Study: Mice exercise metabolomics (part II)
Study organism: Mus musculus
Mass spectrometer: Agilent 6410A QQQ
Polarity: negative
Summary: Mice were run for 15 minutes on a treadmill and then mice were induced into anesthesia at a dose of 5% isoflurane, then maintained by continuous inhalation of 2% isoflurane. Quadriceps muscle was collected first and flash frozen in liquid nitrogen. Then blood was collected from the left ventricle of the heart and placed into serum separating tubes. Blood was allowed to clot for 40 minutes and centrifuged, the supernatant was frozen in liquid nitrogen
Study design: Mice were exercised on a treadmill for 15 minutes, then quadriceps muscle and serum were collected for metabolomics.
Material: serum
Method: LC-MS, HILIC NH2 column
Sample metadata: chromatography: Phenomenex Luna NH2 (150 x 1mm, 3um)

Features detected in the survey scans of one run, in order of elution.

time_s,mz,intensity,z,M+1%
310,332.917,1.1e3,-,-
310,331.102,1.1e3,-,-
310,284.272,8.7e2,-,-
312,197.811,2.1e3,-,-
312,487.297,9.0e2,-,-
313,129.093,1.2e3,-,-
313,195.035,9.3e2,-,-
313,185.157,8.9e2,-,-
313,277.051,8.1e2,-,-
314,262.063,1.1e3,-,-
314,241.219,9.1e2,-,-
315,325.022,1.8e3,-,-
315,280.986,1.3e3,-,-
315,330.979,1.0e3,-,-
315,644.965,9.9e2,-,-
317,233.926,1.1e3,-,-
317,234.926,8.8e2,-,-
318,275.106,9.1e2,-,-
318,138.021,9.1e2,-,-
318,234.005,8.3e2,-,-
318,379.086,8.1e2,-,-
318,794.950,8.1e2,-,-
319,276.053,9.0e2,-,-
321,274.053,2.3e3,-,-
321,136.939,9.7e2,-,-
321,327.023,8.5e2,-,-
322,313.183,1.1e3,1,32
323,257.928,8.9e2,-,-
323,394.977,8.8e2,-,-
324,417.074,2.2e3,-,-
324,280.983,1.2e3,-,-
324,194.988,9.6e2,-,-
324,250.981,8.3e2,-,-
325,345.091,1.9e3,1,21
325,316.067,9.8e2,-,-
325,727.994,8.5e2,-,-
326,211.064,1.2e3,-,-
326,265.149,7.8e2,-,-
328,256.238,1.7e3,-,-
328,241.220,1.1e3,-,-
328,330.083,1.0e3,-,-
328,806.989,9.5e2,-,-
329,271.164,9.0e2,-,-
330,197.809,2.6e3,-,-
330,336.900,1.1e3,-,-
330,444.975,1.0e3,-,-
330,705.993,9.2e2,-,-
330,341.031,7.8e2,-,-
331,211.068,8.3e2,-,-
332,288.066,8.6e2,-,-
332,372.137,7.6e2,-,-
334,286.107,9.4e2,-,-
335,379.088,8.6e2,-,-
336,377.087,2.3e3,-,-
336,233.002,8.7e2,-,-
337,136.935,8.2e2,-,-
338,329.094,1.3e3,-,-
338,280.984,1.1e3,-,-
338,250.043,1.1e3,-,-
338,314.905,8.9e2,-,-
338,250.982,8.1e2,-,-
339,288.911,1.6e3,-,-
339,330.080,9.9e2,-,-
340,339.036,1.6e3,-,-
340,211.065,1.1e3,-,-
340,286.103,8.7e2,-,-
340,261.135,8.7e2,-,-
341,341.035,1.0e3,-,-
342,271.086,1.5e3,-,-
342,347.087,9.1e2,-,-
343,327.019,9.4e2,-,-
344,235.180,1.1e3,-,-
345,225.079,9.4e2,-,-
346,276.054,1.1e3,-,-
347,330.975,1.3e3,-,-
348,129.094,1.1e3,-,-
348,347.092,8.7e2,-,-
348,379.082,8.0e2,-,-
349,136.938,1.1e3,-,-
349,160.843,1.1e3,-,-
349,162.841,1.0e3,-,-
349,262.065,7.9e2,-,-
353,312.909,1.9e3,-,-
353,241.217,1.1e3,-,-
353,297.030,7.9e2,-,-
354,274.053,2.4e3,-,-
354,280.988,1.3e3,-,-
355,227.202,1.4e3,-,-
357,263.058,2.2e3,-,-
357,235.184,1.0e3,-,-
357,129.092,8.6e2,-,-
357,288.072,8.1e2,-,-
358,388.133,7.9e2,-,-
360,250.046,1.1e3,-,-
361,136.939,8.7e2,-,-
363,129.095,1.0e3,-,-
363,271.160,8.5e2,-,-
364,336.900,1.1e3,-,-
365,227.203,1.6e3,-,-
365,180.992,1.5e3,-,-
365,158.128,9.8e2,-,-
366,705.991,8.1e2,-,-
367,326.026,1.1e3,-,-
369,209.071,1.4e3,-,-
369,135.033,9.2e2,-,-
369,365.036,8.2e2,-,-
369,245.043,7.6e2,-,-
371,316.065,1.1e3,-,-
372,544.968,9.3e2,-,-
373,261.131,1.1e3,-,-
373,347.090,8.0e2,-,-
374,330.921,2.1e3,-,-
374,330.083,1.2e3,-,-
376,134.896,2.4e3,-,-
376,177.042,1.5e3,-,-
377,171.140,2.4e3,-,-
377,225.082,1.1e3,-,-
377,326.033,1.0e3,-,-
377,234.925,9.3e2,-,-
379,250.044,1.2e3,-,-
379,330.979,9.6e2,-,-
379,334.148,8.1e2,-,-
380,418.075,8.5e2,-,-
380,194.989,7.8e2,-,-
381,286.105,1.2e3,-,-
382,280.984,1.2e3,-,-
383,207.014,1.8e3,-,-
383,339.035,1.4e3,1,30
384,257.926,9.7e2,-,-
385,314.908,9.4e2,-,-
386,271.086,1.6e3,-,-
386,487.299,7.6e2,-,-
387,263.056,2.2e3,-,-
387,211.067,1.1e3,-,-
387,331.105,1.1e3,-,-
387,195.040,8.7e2,-,-
388,136.937,8.9e2,-,-
389,313.911,8.8e2,-,-
391,330.977,1.2e3,-,-
391,209.936,1.2e3,-,-
391,126.906,1.1e3,-,-
391,332.918,9.5e2,-,-
392,365.036,1.0e3,-,-
392,968.003,1.0e3,-,-
392,276.054,8.9e2,-,-
392,705.985,7.9e2,-,-
393,225.081,9.1e2,-,-
393,257.929,8.0e2,-,-
395,250.982,8.6e2,-,-
397,261.136,8.8e2,-,-
398,284.269,1.2e3,-,-
398,262.064,9.7e2,-,-
398,173.959,7.7e2,-,-
399,160.843,8.8e2,-,-
399,288.069,8.5e2,-,-
400,133.993,1.7e3,-,-
401,326.033,9.5e2,-,-
401,171.102,9.2e2,-,-
401,336.899,9.0e2,-,-
401,327.021,8.8e2,-,-
401,174.957,8.5e2,-,-
403,271.158,8.3e2,-,-
403,297.037,7.8e2,-,-
404,275.106,8.6e2,-,-
404,259.921,8.4e2,-,-
405,209.069,1.4e3,-,-
406,257.926,7.7e2,-,-
408,331.104,9.8e2,-,-
408,332.916,9.7e2,-,-
408,880.023,9.4e2,-,-
408,705.994,9.0e2,-,-
409,135.973,8.9e2,-,-
410,314.905,9.1e2,-,-
410,297.032,8.4e2,-,-
410,277.049,7.8e2,-,-
411,325.023,1.6e3,-,-
412,331.100,8.0e2,-,-
413,225.079,1.1e3,-,-
413,271.153,9.1e2,-,-
414,261.132,8.7e2,-,-
415,271.087,1.7e3,-,-
415,694.957,1.1e3,-,-
415,649.074,9.1e2,-,-
415,136.938,8.6e2,-,-
416,263.057,2.1e3,-,-
416,316.062,9.9e2,-,-
417,270.208,9.1e2,-,-
418,209.938,1.0e3,-,-
420,130.994,2.4e3,-,-
420,141.017,1.6e3,-,-
421,234.006,8.1e2,-,-
422,61.990,1.6e3,-,-
422,380.979,8.1e2,-,-
423,230.989,1.6e3,-,-
425,286.104,1.0e3,-,-
425,388.133,8.2e2,-,-
426,256.238,1.9e3,-,-
426,211.068,1.2e3,-,-
426,494.971,8.6e2,-,-
427,394.977,8.7e2,-,-
